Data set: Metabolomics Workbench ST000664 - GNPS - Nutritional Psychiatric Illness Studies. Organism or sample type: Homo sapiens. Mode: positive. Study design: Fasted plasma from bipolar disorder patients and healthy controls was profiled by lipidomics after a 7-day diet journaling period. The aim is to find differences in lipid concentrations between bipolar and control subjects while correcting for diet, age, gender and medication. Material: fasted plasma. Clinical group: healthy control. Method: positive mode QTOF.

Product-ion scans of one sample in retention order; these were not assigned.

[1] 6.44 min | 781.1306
strong (>30%): 184.072 597.481 598.486 721.474 722.478 758.566 759.565 760.569
medium (5-30%): 146.981 185.076 575.500 576.506 761.577 762.571
weak (<5%): 465.230 621.481 779.045

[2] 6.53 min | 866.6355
strong (>30%): 808.581
medium (5-30%): 184.073 866.632

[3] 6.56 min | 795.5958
strong (>30%): 184.073 784.578
medium (5-30%): 579.532 623.498 747.492 782.561 785.589 786.587
weak (<5%): 758.566 759.571 780.550 781.549 787.595 788.576

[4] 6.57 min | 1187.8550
strong (>30%): 784.577 785.586 806.562 807.566 808.582 1187.854
medium (5-30%): 184.073 747.489 758.565 759.569 772.585 782.563 783.562 786.594 809.583 832.578
weak (<5%): 760.566 780.553 781.547 797.585 831.559

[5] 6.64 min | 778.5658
strong (>30%): 637.513
medium (5-30%): 184.073 731.600
weak (<5%): 579.532

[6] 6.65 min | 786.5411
strong (>30%): 184.073 185.076
medium (5-30%): 125.000 186.077 784.059

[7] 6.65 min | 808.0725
strong (>30%): 184.073
weak (<5%): 624.504 748.489 784.579 805.981 806.563

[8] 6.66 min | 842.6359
strong (>30%): 784.580
medium (5-30%): 184.073 842.633

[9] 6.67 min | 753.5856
strong (>30%): 753.582
medium (5-30%): 570.518 694.511
weak (<5%): 184.073 731.599

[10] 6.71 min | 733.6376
strong (>30%): 184.074 185.077
medium (5-30%): 186.079
weak (<5%): 715.602

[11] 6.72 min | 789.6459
strong (>30%): 184.074 731.604
medium (5-30%): 730.486 784.586
weak (<5%): 606.488 772.572 772.597

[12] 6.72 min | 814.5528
strong (>30%): 184.074 629.541 755.495 756.558
medium (5-30%): 185.076 186.078 609.517 631.506 695.516 747.477 754.587 754.612 756.599 784.582 796.586 810.606
weak (<5%): 811.921

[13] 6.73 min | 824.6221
strong (>30%): 766.573 824.613
medium (5-30%): 184.074

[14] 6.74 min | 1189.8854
strong (>30%): 784.579 785.581 810.596 811.597
medium (5-30%): 184.076 743.570 758.570 766.576 768.584 769.586 780.557 786.584 786.616 792.591 793.593 806.566 807.580 808.585 809.586 812.601 818.600 832.574

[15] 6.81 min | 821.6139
strong (>30%): 763.592 821.607
medium (5-30%): 184.073 762.588
weak (<5%): 185.076 186.076 734.561 762.506 784.559 811.622

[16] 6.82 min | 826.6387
strong (>30%): 768.585
medium (5-30%): 184.073 826.638

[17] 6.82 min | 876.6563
strong (>30%): 818.600
medium (5-30%): 184.072 761.571 779.557 876.655
weak (<5%): 577.511

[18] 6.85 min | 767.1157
strong (>30%): 184.073
medium (5-30%): 185.077 625.510 626.516 760.582
weak (<5%): 124.999 761.588

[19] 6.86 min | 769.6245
strong (>30%): 184.073 760.581 761.584
medium (5-30%): 185.075 762.584
weak (<5%): 628.532

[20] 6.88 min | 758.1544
strong (>30%): 184.074

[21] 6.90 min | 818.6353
strong (>30%): 760.581
medium (5-30%): 184.073

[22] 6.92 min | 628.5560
strong (>30%): 593.512
medium (5-30%): 327.253 341.305 611.525 628.548

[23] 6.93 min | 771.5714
strong (>30%): 184.073 760.580
medium (5-30%): 185.076 599.498 723.488 761.584

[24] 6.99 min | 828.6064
strong (>30%): 828.608
medium (5-30%): 184.073 770.601
weak (<5%): 810.598 811.599 812.605

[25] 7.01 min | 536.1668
strong (>30%): 281.051 536.165
medium (5-30%): 147.066 221.085 299.063 326.964 341.018 415.032 503.105 519.138
weak (<5%): 149.047 207.032 265.018 297.086

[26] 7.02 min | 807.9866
strong (>30%): 184.073 786.597 787.601
medium (5-30%): 788.601
weak (<5%): 185.077 625.515 749.502

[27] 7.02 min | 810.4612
strong (>30%): 184.074
medium (5-30%): 125.001 184.963 524.369 807.996
weak (<5%): 86.098 627.524

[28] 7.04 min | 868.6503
strong (>30%): 810.597
medium (5-30%): 184.073 868.648

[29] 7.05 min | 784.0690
strong (>30%): 184.073
medium (5-30%): 760.583 761.588 762.583
weak (<5%): 185.077 763.592 782.563

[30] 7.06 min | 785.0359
strong (>30%): 184.073
medium (5-30%): 185.077 760.578 761.583 782.565

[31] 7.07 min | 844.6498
strong (>30%): 786.597
medium (5-30%): 184.073 844.649

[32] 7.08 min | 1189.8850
strong (>30%): 786.598 787.604 808.581
medium (5-30%): 184.072 760.580 761.574 770.601 771.602 772.585 782.558 783.564 788.609 809.584 810.598 811.612 832.585
weak (<5%): 749.494 772.615 784.613 806.561 833.578

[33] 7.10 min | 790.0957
strong (>30%): 184.073 185.076
medium (5-30%): 186.078 787.598
weak (<5%): 125.000 187.081 627.531 775.601 786.586

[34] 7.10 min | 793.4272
strong (>30%): 184.073 652.535
medium (5-30%): 651.532 734.536 758.566 782.581 786.598 787.605
weak (<5%): 185.078 735.575 759.566

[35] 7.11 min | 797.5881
strong (>30%): 184.074 786.598
medium (5-30%): 185.076 625.515 749.507 787.598
weak (<5%): 656.562 788.606 789.610

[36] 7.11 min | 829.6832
strong (>30%): 184.073 771.609
medium (5-30%): 465.342 770.596 811.674
weak (<5%): 185.076 786.591

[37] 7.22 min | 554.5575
strong (>30%): 265.272 536.530
medium (5-30%): 264.269 266.276 283.283 518.520
weak (<5%): 253.273 282.279 284.285 534.524

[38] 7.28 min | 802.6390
strong (>30%): 744.587
medium (5-30%): 184.073 385.274 418.308
weak (<5%): 661.551 774.591 775.601

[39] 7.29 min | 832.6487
strong (>30%): 774.597
medium (5-30%): 184.073 649.511 773.504
weak (<5%): 812.608 813.608

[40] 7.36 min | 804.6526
strong (>30%): 746.601
medium (5-30%): 184.072
weak (<5%): 663.568

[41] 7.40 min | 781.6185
strong (>30%): 781.611
medium (5-30%): 598.550 722.540
weak (<5%): 184.072 388.296 389.295 640.562

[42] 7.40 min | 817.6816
strong (>30%): 184.073 759.632
medium (5-30%): 759.569

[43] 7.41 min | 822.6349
strong (>30%): 822.631
medium (5-30%): 184.073 764.603
weak (<5%): 185.076 763.596

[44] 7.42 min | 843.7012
strong (>30%): 785.648
medium (5-30%): 184.072 843.698
weak (<5%): 785.580

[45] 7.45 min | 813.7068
strong (>30%): 184.073 185.077
medium (5-30%): 186.078 795.660 811.026
weak (<5%): 125.000

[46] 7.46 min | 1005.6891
strong (>30%): 811.664
medium (5-30%): 184.073 1005.690

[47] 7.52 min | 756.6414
strong (>30%): 184.073 576.568 615.560 738.616
medium (5-30%): 236.238 264.269 364.287 558.562 594.576 614.547
weak (<5%): 338.279 392.292 393.296 551.500 560.570 697.468 697.516 746.570

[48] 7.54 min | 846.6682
strong (>30%): 788.609
medium (5-30%): 184.073 846.658

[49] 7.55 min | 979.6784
strong (>30%): 785.645
medium (5-30%): 184.073 785.573 979.669
weak (<5%): 788.608

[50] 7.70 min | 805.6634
strong (>30%): 805.666
medium (5-30%): 184.073 747.607
weak (<5%): 185.076 622.484 643.641 746.480 746.603 763.568 773.640 773.662 774.662 788.590 788.627 789.611 795.637 796.637 799.662 800.650 800.673

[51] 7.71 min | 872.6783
strong (>30%): 814.628 872.666
medium (5-30%): 184.073

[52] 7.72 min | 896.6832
strong (>30%): 838.625
medium (5-30%): 184.073 811.596

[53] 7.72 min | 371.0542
strong (>30%): 116.968 195.037 371.056
medium (5-30%): 59.063 310.998 329.005 353.050
weak (<5%): 134.980 152.991 184.855 232.973 268.265 268.945 295.006 313.004

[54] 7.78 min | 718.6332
strong (>30%): 100.112 718.628
medium (5-30%): 184.072 319.192 658.476
weak (<5%): 55.060 83.086 101.109 320.193 337.211 375.224 577.525

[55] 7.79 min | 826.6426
strong (>30%): 184.073 628.599 646.610 808.663
medium (5-30%): 185.076 264.269 616.598 630.613 767.500 768.584 783.533
weak (<5%): 664.613

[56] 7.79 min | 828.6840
strong (>30%): 666.636 828.672
medium (5-30%): 184.072 630.607 648.621 768.521 770.599 810.662 810.696 821.649 822.649
weak (<5%): 185.072 443.224 629.592 638.581 645.480 647.603 768.571 769.482 808.643 811.479 825.956

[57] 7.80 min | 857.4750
strong (>30%): 799.661
medium (5-30%): 184.073 195.035 857.476

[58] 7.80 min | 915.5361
strong (>30%): 253.090 721.504
medium (5-30%): 59.063 195.035 721.600 915.524
weak (<5%): 833.651 857.482

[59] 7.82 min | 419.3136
strong (>30%): 419.309
medium (5-30%): 149.023 162.945 314.987 410.305
weak (<5%): 57.068 71.087 85.102 195.036 217.016 222.012 222.023 242.134 250.252 262.253 262.259 293.173 315.002 410.806

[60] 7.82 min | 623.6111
strong (>30%): 623.616
medium (5-30%): 59.062 195.037 371.052
weak (<5%): 195.030 265.251 282.280 429.363 565.578 588.509
